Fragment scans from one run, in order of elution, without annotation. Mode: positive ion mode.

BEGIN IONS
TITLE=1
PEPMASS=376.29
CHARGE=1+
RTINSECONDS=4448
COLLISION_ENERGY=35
233.23 15
252.82 16
305.33 19
313.03 15
326.98 17
333.40 15
341.23 70
347.36 14
358.13 61
359.16 100
END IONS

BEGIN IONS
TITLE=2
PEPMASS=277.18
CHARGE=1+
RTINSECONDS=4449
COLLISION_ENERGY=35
235.08 100
END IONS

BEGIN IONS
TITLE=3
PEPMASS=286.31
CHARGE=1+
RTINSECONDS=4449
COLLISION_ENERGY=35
268.27 100
286.28 4
END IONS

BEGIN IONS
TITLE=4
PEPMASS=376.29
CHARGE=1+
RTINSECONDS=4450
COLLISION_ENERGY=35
173.08 13
291.23 14
305.51 44
313.03 17
327.22 15
334.74 52
341.15 100
355.37 25
358.02 83
358.98 57
END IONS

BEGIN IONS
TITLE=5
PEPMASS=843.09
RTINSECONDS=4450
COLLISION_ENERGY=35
370.91 49
378.29 100
409.56 52
428.81 29
540.02 50
569.05 93
799.64 59
806.85 33
824.22 32
825.63 35
END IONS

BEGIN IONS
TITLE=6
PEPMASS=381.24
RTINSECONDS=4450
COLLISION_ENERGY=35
308.30 44
321.29 4
323.20 4
335.24 4
346.33 6
353.11 3
363.24 100
364.33 4
END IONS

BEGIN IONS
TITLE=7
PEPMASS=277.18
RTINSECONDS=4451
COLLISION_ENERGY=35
235.11 100
END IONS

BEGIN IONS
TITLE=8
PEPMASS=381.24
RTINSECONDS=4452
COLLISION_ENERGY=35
307.81 8
308.45 31
335.02 5
346.35 4
363.18 100
END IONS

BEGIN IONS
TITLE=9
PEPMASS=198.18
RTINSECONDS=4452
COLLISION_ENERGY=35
68.91 54
80.86 50
82.91 94
92.99 38
94.90 50
96.94 100
99.94 29
106.93 57
113.94 38
120.94 53
END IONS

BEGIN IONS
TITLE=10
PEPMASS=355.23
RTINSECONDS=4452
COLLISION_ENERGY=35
266.92 4
313.36 11
314.01 35
331.63 9
337.20 100
END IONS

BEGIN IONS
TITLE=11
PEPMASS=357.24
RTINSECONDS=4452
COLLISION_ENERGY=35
245.12 4
263.12 6
311.18 3
315.89 10
321.24 4
339.29 100
END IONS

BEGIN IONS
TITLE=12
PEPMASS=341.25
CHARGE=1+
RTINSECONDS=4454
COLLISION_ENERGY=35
307.23 3
325.17 100
END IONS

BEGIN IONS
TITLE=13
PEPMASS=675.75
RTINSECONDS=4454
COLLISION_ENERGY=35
381.28 75
520.86 52
525.84 50
617.03 63
630.35 54
647.63 53
652.50 56
657.30 100
658.31 71
669.31 83
END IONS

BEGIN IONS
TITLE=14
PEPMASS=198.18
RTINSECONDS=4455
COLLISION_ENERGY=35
68.91 50
80.89 43
82.85 80
92.93 52
94.86 40
96.84 100
106.93 61
110.98 36
114.03 35
121.00 62
END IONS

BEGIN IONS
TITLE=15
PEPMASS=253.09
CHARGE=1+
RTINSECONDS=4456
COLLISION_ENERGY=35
129.20 12
129.94 14
150.93 81
151.99 100
167.95 10
170.18 9
198.05 11
236.10 11
239.01 30
253.11 23
END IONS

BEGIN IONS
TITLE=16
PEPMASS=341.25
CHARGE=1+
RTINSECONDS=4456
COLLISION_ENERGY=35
307.19 4
325.17 100
END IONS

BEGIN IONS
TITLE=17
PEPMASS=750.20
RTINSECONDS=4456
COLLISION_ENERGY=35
361.43 80
487.32 100
523.23 88
633.53 67
641.69 55
691.50 68
696.35 60
720.50 69
731.06 65
732.55 60
END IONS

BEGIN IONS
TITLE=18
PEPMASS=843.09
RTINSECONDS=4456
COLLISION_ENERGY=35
680.70 23
756.29 31
795.87 51
798.44 35
807.13 38
814.58 24
824.64 100
825.47 27
827.52 25
835.21 22
END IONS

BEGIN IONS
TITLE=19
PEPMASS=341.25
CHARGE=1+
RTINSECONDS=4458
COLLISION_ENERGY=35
307.18 4
325.20 100
END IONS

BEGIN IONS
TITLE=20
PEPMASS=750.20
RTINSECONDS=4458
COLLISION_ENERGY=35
241.96 43
334.25 47
383.38 45
386.13 72
577.55 75
626.52 63
629.51 87
658.24 38
712.56 100
732.31 94
END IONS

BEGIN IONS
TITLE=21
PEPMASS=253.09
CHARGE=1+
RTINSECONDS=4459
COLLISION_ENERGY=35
128.99 6
130.02 11
150.93 100
151.85 95
153.05 7
197.97 19
210.95 6
226.11 13
239.09 22
253.16 21
END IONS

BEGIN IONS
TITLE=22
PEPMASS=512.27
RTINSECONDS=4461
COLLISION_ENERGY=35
392.44 17
393.30 14
413.79 13
434.79 15
437.94 19
450.61 19
453.33 19
493.67 19
494.58 37
495.24 100
END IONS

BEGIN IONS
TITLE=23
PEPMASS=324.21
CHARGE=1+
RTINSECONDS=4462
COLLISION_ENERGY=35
268.13 100
END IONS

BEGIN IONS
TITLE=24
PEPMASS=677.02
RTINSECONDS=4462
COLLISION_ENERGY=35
267.61 41
349.37 46
406.67 57
459.53 34
477.05 55
513.61 55
535.53 45
591.40 36
631.18 78
658.49 100
END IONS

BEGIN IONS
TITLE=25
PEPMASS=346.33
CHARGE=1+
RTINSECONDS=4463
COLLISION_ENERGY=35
121.84 8
275.25 5
293.04 4
298.34 100
310.21 12
315.17 3
328.26 62
329.07 4
END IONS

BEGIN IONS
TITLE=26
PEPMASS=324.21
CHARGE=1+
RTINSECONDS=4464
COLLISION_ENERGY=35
212.11 3
268.11 100
END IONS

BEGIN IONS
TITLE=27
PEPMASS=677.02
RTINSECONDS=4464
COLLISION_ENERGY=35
313.90 84
376.99 54
460.08 75
512.44 84
544.89 60
615.24 58
631.80 100
640.62 84
657.36 87
659.08 56
END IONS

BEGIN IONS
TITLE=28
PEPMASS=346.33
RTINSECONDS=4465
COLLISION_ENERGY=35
121.97 4
275.20 7
293.25 4
298.31 100
310.21 11
328.27 54
329.34 3
END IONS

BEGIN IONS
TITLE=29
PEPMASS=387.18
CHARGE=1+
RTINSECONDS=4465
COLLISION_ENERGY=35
126.88 33
134.92 51
144.91 19
233.07 12
262.97 31
265.13 14
281.13 59
341.15 16
346.10 16
369.20 100
END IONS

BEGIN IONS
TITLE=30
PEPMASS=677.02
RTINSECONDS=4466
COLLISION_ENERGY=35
293.21 21
395.32 32
544.13 15
575.27 22
624.03 15
631.30 23
640.94 31
657.06 30
658.38 100
659.39 60
END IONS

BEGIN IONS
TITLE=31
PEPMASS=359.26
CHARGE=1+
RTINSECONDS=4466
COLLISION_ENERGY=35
251.25 11
265.28 3
312.91 5
323.27 7
341.21 100
344.06 3
END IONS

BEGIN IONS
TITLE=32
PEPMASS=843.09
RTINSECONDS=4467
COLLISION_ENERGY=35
313.27 38
500.24 62
657.62 62
714.31 100
723.40 40
801.69 93
821.77 58
823.96 44
824.99 74
835.08 100
END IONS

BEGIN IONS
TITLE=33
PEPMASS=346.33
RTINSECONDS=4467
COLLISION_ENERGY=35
121.98 8
275.14 4
284.38 3
293.30 4
298.29 100
310.38 18
328.29 56
329.10 5
END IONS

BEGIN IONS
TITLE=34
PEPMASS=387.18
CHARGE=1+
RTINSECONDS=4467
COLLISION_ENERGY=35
119.02 14
126.89 17
134.95 18
137.04 10
258.64 11
263.09 31
265.10 14
281.05 55
341.19 19
369.16 100
END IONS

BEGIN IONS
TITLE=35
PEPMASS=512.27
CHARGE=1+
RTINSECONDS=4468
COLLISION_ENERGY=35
261.07 21
278.70 15
340.21 16
385.82 23
422.43 15
467.43 21
473.92 18
493.80 28
494.97 100
502.89 16
END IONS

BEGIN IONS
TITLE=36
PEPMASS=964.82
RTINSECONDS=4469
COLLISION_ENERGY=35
309.29 43
428.01 39
601.19 59
681.60 25
712.24 28
751.35 100
824.37 42
918.14 65
928.51 57
END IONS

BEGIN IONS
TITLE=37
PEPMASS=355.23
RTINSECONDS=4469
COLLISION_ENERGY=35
243.23 5
261.25 4
267.03 4
313.80 50
319.18 5
331.40 4
332.03 3
337.27 100
338.27 4
END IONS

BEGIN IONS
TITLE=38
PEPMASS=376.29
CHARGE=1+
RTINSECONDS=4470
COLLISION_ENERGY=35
190.90 14
250.52 12
313.10 20
327.14 34
330.29 13
331.25 16
341.17 93
344.04 17
358.25 88
359.16 100
END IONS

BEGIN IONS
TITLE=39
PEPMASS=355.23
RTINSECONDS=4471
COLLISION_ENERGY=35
266.97 6
309.36 4
313.77 52
319.26 4
331.22 5
337.15 100
END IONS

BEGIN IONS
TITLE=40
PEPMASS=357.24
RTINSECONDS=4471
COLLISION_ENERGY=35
245.18 4
315.82 7
321.31 5
339.27 100
END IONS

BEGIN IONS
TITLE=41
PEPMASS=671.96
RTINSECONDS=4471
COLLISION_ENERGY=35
236.93 39
295.26 50
331.59 40
353.03 67
636.67 63
641.14 44
645.43 38
653.37 100
654.69 60
663.55 74
END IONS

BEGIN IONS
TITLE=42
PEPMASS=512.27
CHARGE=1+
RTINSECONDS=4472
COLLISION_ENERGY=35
191.99 17
213.28 16
268.12 23
312.40 14
371.10 37
423.11 14
462.04 16
494.12 43
495.19 100
512.33 24
END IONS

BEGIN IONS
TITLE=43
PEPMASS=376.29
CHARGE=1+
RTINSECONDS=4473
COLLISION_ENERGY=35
110.99 11
305.35 26
313.24 26
326.99 20
331.32 11
334.59 34
340.12 21
341.28 100
358.18 46
359.04 72
END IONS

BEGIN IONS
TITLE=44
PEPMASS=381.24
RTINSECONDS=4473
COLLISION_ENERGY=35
308.31 36
335.12 5
346.30 4
363.20 100
364.31 10
END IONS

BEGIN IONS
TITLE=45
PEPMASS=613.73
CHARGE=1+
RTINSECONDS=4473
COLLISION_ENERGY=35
305.20 49
306.29 44
307.38 100
559.19 43
567.58 57
577.21 60
581.50 54
594.71 52
596.19 96
613.62 61
END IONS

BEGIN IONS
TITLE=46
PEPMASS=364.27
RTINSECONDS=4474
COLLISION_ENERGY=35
110.79 23
133.04 12
146.95 15
178.92 15
233.10 12
277.28 12
328.37 20
332.63 19
346.10 100
346.99 37
END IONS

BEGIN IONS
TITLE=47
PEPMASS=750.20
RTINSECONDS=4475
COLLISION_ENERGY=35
255.29 37
271.17 53
345.26 36
425.23 54
642.36 53
661.23 38
685.83 48
688.20 37
718.38 100
731.75 86
END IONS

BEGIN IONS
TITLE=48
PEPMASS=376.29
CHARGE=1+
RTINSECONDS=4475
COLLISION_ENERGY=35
305.48 61
308.34 23
313.18 23
332.23 26
334.98 24
340.59 31
341.32 42
358.28 100
359.18 80
367.16 24
END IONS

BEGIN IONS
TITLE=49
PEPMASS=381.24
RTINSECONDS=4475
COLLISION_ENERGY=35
194.75 3
308.33 29
323.30 4
339.52 4
346.34 7
363.26 100
364.36 9
END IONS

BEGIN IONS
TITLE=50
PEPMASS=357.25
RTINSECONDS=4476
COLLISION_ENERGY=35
245.18 5
269.03 5
315.91 5
321.23 5
339.19 100
348.02 4
END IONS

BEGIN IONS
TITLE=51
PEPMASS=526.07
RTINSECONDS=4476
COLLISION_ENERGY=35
221.18 15
327.24 41
337.39 23
367.09 29
388.07 15
451.37 27
489.46 20
507.71 45
508.87 100
509.56 16
END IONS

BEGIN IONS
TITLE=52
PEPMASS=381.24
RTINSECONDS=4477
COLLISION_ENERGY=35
308.42 36
335.26 6
337.35 3
345.22 3
346.38 3
363.27 100
364.33 7
END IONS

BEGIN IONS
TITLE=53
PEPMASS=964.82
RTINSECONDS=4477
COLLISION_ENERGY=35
595.36 63
653.35 37
696.84 41
768.62 100
805.65 20
892.89 41
941.89 38
END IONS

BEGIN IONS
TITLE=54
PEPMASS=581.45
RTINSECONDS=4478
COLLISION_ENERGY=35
189.14 21
279.86 15
332.03 21
358.45 15
489.43 18
507.39 24
521.11 23
535.35 45
544.88 18
563.22 100
END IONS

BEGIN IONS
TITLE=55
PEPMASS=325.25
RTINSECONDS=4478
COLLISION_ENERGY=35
108.96 5
169.03 4
183.14 3
213.09 3
247.20 10
267.08 6
268.16 26
269.13 100
270.09 4
307.13 44
END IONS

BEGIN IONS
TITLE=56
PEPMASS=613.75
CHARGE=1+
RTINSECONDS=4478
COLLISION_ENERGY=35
307.38 38
349.17 24
405.29 26
415.31 26
455.12 48
553.52 27
567.33 55
582.11 27
595.35 100
596.29 40
END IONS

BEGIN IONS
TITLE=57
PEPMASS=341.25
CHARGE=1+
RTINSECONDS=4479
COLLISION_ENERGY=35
307.20 3
325.20 100
END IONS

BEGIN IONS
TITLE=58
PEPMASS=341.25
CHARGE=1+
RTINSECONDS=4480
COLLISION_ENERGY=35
248.29 3
324.19 100
END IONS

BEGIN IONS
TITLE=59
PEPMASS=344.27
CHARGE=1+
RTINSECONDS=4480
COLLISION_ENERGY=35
308.33 5
326.23 100
327.09 5
END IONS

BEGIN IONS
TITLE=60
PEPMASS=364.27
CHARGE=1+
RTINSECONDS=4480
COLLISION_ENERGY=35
120.78 18
133.06 20
201.09 13
290.26 17
322.90 14
327.88 27
333.09 52
346.18 100
347.08 62
355.31 62
END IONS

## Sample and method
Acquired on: LTQ-FT (Thermo Fisher Scientific)
Sample: blank injection
Study: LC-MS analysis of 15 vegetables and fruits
